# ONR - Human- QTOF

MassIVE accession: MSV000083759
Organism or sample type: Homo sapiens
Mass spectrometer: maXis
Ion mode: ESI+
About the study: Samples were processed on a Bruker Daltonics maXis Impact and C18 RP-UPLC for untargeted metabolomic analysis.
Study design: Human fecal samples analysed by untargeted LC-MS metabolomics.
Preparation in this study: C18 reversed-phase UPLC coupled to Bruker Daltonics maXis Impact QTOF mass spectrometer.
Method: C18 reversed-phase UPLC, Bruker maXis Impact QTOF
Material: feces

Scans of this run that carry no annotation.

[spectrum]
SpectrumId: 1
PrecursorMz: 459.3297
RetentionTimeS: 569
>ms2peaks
459.327 = 100
457.354 = 11
457.317 = 6
456.349 = 15
423.320 = 8
275.278 = 5
269.139 = 5
197.078 = 5
184.886 = 7

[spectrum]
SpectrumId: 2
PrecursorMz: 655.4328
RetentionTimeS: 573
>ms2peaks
655.432 = 100
653.448 = 26
652.451 = 15
632.433 = 5
451.362 = 4
387.248 = 4
311.296 = 5
297.282 = 4
227.129 = 4
119.085 = 4

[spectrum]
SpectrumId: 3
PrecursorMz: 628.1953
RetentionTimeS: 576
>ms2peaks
359.027 = 20
357.070 = 16
356.071 = 29
355.070 = 100
299.063 = 31
285.010 = 27
281.052 = 20
267.003 = 20
225.046 = 25
223.064 = 40

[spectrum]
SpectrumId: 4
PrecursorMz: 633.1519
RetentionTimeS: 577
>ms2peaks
633.151 = 100
631.445 = 8
630.440 = 4
357.071 = 6
356.069 = 3
309.277 = 3
287.009 = 3
283.263 = 3
224.068 = 3
223.065 = 3

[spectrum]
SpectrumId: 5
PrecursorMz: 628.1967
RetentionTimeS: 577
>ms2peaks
625.401 = 18
625.034 = 28
357.066 = 20
356.071 = 36
355.070 = 100
299.064 = 55
285.010 = 37
281.050 = 18
225.041 = 20
223.064 = 59

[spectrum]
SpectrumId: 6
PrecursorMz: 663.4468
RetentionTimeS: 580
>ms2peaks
663.446 = 100
661.459 = 93
660.467 = 14
409.223 = 14
335.184 = 11
311.296 = 40
309.281 = 14
265.110 = 10
136.062 = 18
101.061 = 10

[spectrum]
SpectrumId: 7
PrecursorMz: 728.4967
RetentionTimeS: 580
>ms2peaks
728.496 = 100
726.937 = 3
726.458 = 3
725.477 = 7
724.975 = 4
685.442 = 5
587.360 = 3
431.256 = 2
189.113 = 3
123.045 = 4

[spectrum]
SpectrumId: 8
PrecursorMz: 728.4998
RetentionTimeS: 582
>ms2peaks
728.499 = 100
726.496 = 2
725.976 = 1
725.495 = 5
724.971 = 2
685.435 = 2
279.154 = 2
184.887 = 2
117.091 = 2
93.070 = 1

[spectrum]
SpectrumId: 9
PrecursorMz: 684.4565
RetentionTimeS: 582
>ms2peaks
684.454 = 100
682.468 = 6
681.945 = 4
681.455 = 12
373.285 = 4
364.357 = 5
153.079 = 4

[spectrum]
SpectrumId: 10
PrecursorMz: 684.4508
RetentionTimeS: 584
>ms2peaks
684.454 = 100
681.448 = 8
680.933 = 5
483.375 = 4
284.816 = 5
249.005 = 4
216.923 = 4
181.124 = 4
109.064 = 5

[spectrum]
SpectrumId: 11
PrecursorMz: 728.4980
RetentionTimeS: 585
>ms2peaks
728.498 = 100
726.504 = 1
726.466 = 1
725.522 = 1
685.452 = 1
563.366 = 1
446.709 = 1
311.147 = 1
209.077 = 1
184.891 = 1

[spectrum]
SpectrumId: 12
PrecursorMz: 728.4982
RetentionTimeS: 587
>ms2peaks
728.499 = 100
726.513 = 1
725.827 = 1
725.492 = 2
725.409 = 1
685.439 = 1
679.474 = 1
639.477 = 1
342.774 = 1
323.144 = 1

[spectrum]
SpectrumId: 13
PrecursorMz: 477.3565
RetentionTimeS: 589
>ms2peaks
477.358 = 100
475.399 = 9
475.343 = 6
363.203 = 7
362.197 = 17
306.134 = 14
305.129 = 18
250.077 = 6
242.848 = 6
184.891 = 10

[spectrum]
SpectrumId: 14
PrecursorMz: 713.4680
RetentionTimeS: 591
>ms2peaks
713.478 = 100
711.492 = 5
710.425 = 11
624.474 = 16
623.467 = 27
445.281 = 6
389.251 = 5
255.158 = 5
211.096 = 16
115.076 = 6

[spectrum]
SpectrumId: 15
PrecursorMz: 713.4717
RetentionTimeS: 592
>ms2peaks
713.475 = 100
711.490 = 7
711.434 = 4
710.441 = 5
624.473 = 6
623.462 = 18
293.180 = 4
211.099 = 5
184.891 = 5
123.046 = 3

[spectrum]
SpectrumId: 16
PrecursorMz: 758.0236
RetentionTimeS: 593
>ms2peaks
758.020 = 100
756.509 = 7
755.497 = 2
755.445 = 3
325.134 = 2

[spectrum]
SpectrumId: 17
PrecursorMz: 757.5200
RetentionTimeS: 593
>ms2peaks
757.520 = 100
755.518 = 2
754.493 = 2
727.478 = 2
342.780 = 2

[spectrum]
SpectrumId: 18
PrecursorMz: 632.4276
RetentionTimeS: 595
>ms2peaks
632.430 = 100
630.414 = 5
629.436 = 10
629.407 = 9
477.357 = 7
333.202 = 4
313.273 = 6
283.267 = 5
242.850 = 5
184.890 = 6

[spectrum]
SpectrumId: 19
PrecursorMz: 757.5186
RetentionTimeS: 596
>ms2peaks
757.518 = 100
755.488 = 2
754.509 = 1
679.461 = 1
563.378 = 1
447.297 = 1
233.175 = 1
227.130 = 1
184.891 = 1
175.135 = 1

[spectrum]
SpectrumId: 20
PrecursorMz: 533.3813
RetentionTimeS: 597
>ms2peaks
533.383 = 100
531.354 = 11
289.138 = 2
282.280 = 10
249.112 = 3
184.891 = 5
80.947 = 4

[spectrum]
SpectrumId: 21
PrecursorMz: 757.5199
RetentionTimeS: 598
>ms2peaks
757.519 = 100
755.503 = 2
755.345 = 1
754.502 = 1
621.421 = 1
389.249 = 1
184.890 = 1
157.097 = 1
117.091 = 1

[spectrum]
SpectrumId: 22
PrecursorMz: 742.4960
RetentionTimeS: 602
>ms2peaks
742.496 = 100
720.497 = 5
679.454 = 4
629.454 = 5
505.330 = 8
447.296 = 7
313.198 = 5
284.814 = 4
181.082 = 7
117.092 = 9

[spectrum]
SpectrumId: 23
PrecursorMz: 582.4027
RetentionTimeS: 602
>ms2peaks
582.403 = 100
580.602 = 3
579.668 = 15
579.423 = 5
558.021 = 5
284.812 = 5
184.891 = 4
123.044 = 3

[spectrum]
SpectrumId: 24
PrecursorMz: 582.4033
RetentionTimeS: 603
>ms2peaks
582.404 = 100
580.599 = 2
580.429 = 2
579.668 = 10
579.419 = 3
558.017 = 4
184.888 = 5
80.949 = 3

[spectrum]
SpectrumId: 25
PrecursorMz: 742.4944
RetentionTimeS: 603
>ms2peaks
742.495 = 100
739.501 = 3
505.338 = 3
389.253 = 3
342.779 = 3
323.150 = 3
195.099 = 4
184.887 = 4
117.089 = 3
115.075 = 3

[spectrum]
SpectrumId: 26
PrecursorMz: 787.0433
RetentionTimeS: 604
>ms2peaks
787.041 = 100
785.515 = 10
784.488 = 3
402.727 = 3
137.056 = 3

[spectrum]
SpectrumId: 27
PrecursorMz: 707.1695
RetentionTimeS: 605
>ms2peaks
707.169 = 100
705.500 = 7
704.505 = 2
358.070 = 2
355.071 = 3
301.061 = 2
225.044 = 2
224.068 = 2
223.064 = 2
184.891 = 2

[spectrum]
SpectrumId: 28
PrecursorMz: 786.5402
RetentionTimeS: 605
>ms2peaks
786.538 = 100
784.560 = 2
783.530 = 3
783.482 = 2
295.150 = 2
285.816 = 2
284.813 = 2

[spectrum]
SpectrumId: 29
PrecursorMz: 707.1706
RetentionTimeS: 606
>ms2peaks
707.170 = 100
705.472 = 4
704.493 = 2
357.069 = 3
356.071 = 3
355.071 = 3
300.059 = 2
299.061 = 2
225.044 = 2
223.064 = 2

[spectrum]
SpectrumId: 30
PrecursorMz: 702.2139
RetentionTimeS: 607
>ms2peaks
371.105 = 45
359.028 = 65
357.070 = 27
356.075 = 34
355.072 = 100
299.063 = 52
285.012 = 43
281.052 = 26
223.064 = 57
149.045 = 27
